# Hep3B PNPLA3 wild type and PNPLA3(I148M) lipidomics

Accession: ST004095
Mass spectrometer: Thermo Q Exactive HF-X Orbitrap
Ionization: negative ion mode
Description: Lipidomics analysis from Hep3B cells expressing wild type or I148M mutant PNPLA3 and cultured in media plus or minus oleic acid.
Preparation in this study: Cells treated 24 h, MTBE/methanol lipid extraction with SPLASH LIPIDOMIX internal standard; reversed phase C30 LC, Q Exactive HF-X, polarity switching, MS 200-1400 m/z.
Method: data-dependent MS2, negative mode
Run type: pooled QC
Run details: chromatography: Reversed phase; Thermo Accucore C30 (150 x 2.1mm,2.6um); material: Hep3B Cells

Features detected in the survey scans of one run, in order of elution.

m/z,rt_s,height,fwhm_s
352.854,1,6.4e4,1
225.897,1,1.4e4,2
248.973,2,1.5e4,2
207.931,8,8.3e4,1
249.978,8,8.1e4,1
352.854,8,4.1e4,1
225.897,8,3.5e4,1
233.931,8,2.8e4,1
307.856,8,1.9e4,1
383.982,8,1.6e4,1
249.978,26,7.7e4,1
207.931,26,7.6e4,1
225.897,26,3.0e4,1
233.931,26,2.5e4,1
207.931,27,1.1e5,1
249.978,27,1.0e5,1
225.897,27,4.9e4,1
233.931,27,3.7e4,1
307.856,27,2.4e4,2
303.914,27,2.1e4,1
383.982,27,2.1e4,1
207.931,29,9.5e4,1
249.978,29,8.6e4,1
225.897,29,4.8e4,1
233.931,29,2.9e4,1
307.856,29,1.6e4,1
383.982,29,1.6e4,1
303.913,29,1.6e4,1
225.897,31,1.8e4,1
207.931,34,4.8e4,1
225.897,34,2.2e4,1
352.854,34,1.5e4,1
233.931,34,1.5e4,1
207.931,36,1.2e5,1
249.978,36,1.2e5,1
225.897,36,6.3e4,1
233.931,36,4.5e4,1
303.914,36,2.4e4,1
207.931,37,5.9e4,1
249.978,37,5.5e4,1
225.897,37,2.8e4,1
233.931,37,2.0e4,1
352.854,37,1.7e4,1
258.916,37,1.6e4,1
233.931,40,1.9e4,1
225.897,40,1.9e4,1
249.978,41,9.6e4,1
207.931,41,8.6e4,1
225.897,41,5.0e4,1
233.931,41,3.4e4,1
352.854,41,2.8e4,2
303.914,41,1.7e4,2
227.894,41,1.5e4,1
383.982,41,1.4e4,1
207.931,45,5.9e4,1
249.978,45,5.5e4,1
225.897,45,3.3e4,1
233.931,45,2.2e4,1
303.914,45,1.7e4,1
258.916,46,1.6e4,1
326.904,46,1.6e4,1
320.886,46,1.5e4,1
225.897,47,4.5e4,1
225.897,49,1.6e4,2
249.978,49,2.7e4,2
299.866,49,2.6e4,2
221.888,50,1.2e5,1
219.891,50,1.2e5,2
203.844,50,7.2e4,2
259.816,50,6.2e4,2
265.851,50,4.8e4,2
219.845,50,4.1e4,2
211.830,50,4.1e4,2
289.906,50,3.4e4,1
267.848,50,3.4e4,2
223.886,50,3.0e4,2
363.925,50,2.9e4,2
223.848,50,2.8e4,2
229.920,50,2.8e4,2
221.842,50,2.8e4,2
297.869,50,2.7e4,2
221.851,50,2.6e4,2
208.836,50,2.5e4,2
219.862,50,2.5e4,2
291.903,50,2.1e4,2
231.917,50,1.9e4,2
206.839,50,1.7e4,2
268.801,50,1.6e4,2
326.760,50,1.6e4,2
213.873,50,1.5e4,2
373.953,50,1.4e4,2
214.588,50,1.4e4,2
364.878,51,1.6e4,3
296.890,51,1.6e4,6
288.859,51,1.4e4,2
205.839,52,3.6e4,1
302.101,52,2.6e4,4
215.868,52,2.2e4,1
242.080,52,1.6e4,2
214.048,52,1.6e4,4
638.825,52,1.5e4,1
500.853,52,1.4e4,4
704.815,52,1.9e4,2
568.840,52,1.8e4,3
636.828,52,1.7e4,2
840.791,52,1.7e4,2
772.803,52,1.6e4,2
656.886,53,4.9e4,3
724.873,53,3.9e4,3
510.881,53,3.8e4,2
646.857,53,3.5e4,2
782.832,53,2.8e4,2
792.861,53,2.7e4,3
850.819,53,2.0e4,3
860.848,53,2.0e4,3
918.807,53,1.8e4,3
238.932,53,1.5e4,3
316.948,54,9.3e4,3
452.923,54,7.1e4,4
384.936,54,7.1e4,6
520.910,54,6.1e4,3
588.898,54,5.9e4,4
578.869,54,4.2e4,2
714.845,54,3.7e4,1
442.894,54,3.3e4,3
306.919,54,3.0e4,2
374.907,54,2.9e4,5
244.908,54,2.6e4,5
259.098,54,2.6e4,5
246.905,54,2.4e4,5
580.867,54,1.6e4,1
568.840,54,1.4e4,2
214.145,55,3.4e4,6
251.096,55,1.9e4,5
351.124,56,2.4e4,4
447.134,57,3.5e4,5
335.129,57,1.4e4,6
429.080,57,3.1e4,4
215.868,57,1.8e4,1
729.287,57,1.4e4,6
217.865,57,1.4e4,1
411.160,57,7.0e4,9
227.071,57,2.7e4,6
623.244,58,2.4e4,6
518.206,58,1.5e4,7
242.176,58,1.0e5,6
211.097,58,1.6e4,6
517.202,58,4.1e4,8
215.868,59,7.5e4,1
217.865,59,4.6e4,1
225.897,59,4.5e4,1
249.978,59,4.0e4,1
207.931,59,3.3e4,1
206.155,59,2.7e4,8
271.061,59,2.7e4,6
412.164,59,2.4e4,8
205.839,59,2.0e4,1
305.118,59,1.2e5,9
285.077,60,2.1e4,7
433.141,63,1.9e4,6
249.978,64,5.1e4,1
207.931,64,5.0e4,1
383.982,64,3.5e4,1
225.897,64,3.2e4,1
233.931,64,1.8e4,1
336.859,64,1.7e4,3
352.854,64,1.7e4,3
255.066,66,2.2e4,7
309.171,67,5.8e4,10
383.982,67,2.3e4,1
209.154,67,1.7e4,11
326.904,68,2.1e4,1
320.886,68,1.9e4,1
223.134,69,1.4e4,9
266.152,70,2.3e4,4
320.886,70,2.0e4,2
258.916,70,2.0e4,2
293.176,70,7.4e4,9
297.153,70,7.3e4,4
239.129,70,3.5e4,8
326.904,70,2.4e4,2
394.891,70,1.8e4,2
294.179,71,1.5e4,9
242.082,73,3.5e4,7
387.287,74,1.8e4,6
311.169,78,1.2e5,7
326.904,78,2.0e4,1
320.886,78,1.7e4,1
258.916,79,1.8e4,1
312.172,79,2.4e4,6
394.891,79,1.9e4,1
226.966,80,1.4e4,1
320.886,81,1.9e4,2
353.201,82,3.0e4,6
297.153,82,6.2e4,6
397.227,83,1.4e4,7
258.916,84,1.9e4,1
394.891,85,1.9e4,2
320.886,87,1.9e4,2
293.179,87,2.9e4,7
